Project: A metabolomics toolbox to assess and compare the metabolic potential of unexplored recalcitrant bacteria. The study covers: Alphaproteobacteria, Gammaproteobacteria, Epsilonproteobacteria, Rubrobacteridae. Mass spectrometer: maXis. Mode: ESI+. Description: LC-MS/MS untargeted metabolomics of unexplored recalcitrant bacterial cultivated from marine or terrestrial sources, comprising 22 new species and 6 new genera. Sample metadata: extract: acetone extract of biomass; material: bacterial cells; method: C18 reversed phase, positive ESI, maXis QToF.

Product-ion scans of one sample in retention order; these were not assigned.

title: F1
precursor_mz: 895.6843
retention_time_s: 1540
peak_mz: [265.963, 895.684]
relInt: [3, 100]

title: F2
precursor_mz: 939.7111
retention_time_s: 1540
peak_mz: [604.426, 937.669, 939.709]
relInt: [3, 3, 100]

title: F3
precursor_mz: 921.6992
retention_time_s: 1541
peak_mz: [639.445, 921.700]
relInt: [1, 100]

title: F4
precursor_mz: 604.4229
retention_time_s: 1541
peak_mz: [604.423]
relInt: [100]

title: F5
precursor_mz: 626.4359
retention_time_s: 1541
peak_mz: [591.416, 626.437]
relInt: [1, 100]

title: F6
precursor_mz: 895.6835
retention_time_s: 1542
peak_mz: [226.952, 265.963, 895.684]
relInt: [3, 2, 100]

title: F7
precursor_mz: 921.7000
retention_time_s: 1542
peak_mz: [921.699]
relInt: [100]

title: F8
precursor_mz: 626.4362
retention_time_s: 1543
peak_mz: [591.917, 626.436]
relInt: [1, 100]

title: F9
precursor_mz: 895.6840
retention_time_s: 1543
peak_mz: [90.976, 226.952, 265.962, 895.683]
relInt: [2, 3, 2, 100]

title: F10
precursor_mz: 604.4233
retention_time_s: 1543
peak_mz: [265.963, 604.423]
relInt: [2, 100]

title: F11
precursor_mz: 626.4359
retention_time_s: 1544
peak_mz: [309.280, 626.435]
relInt: [1, 100]

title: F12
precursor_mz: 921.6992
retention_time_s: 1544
peak_mz: [639.444, 711.467, 921.699]
relInt: [1, 1, 100]
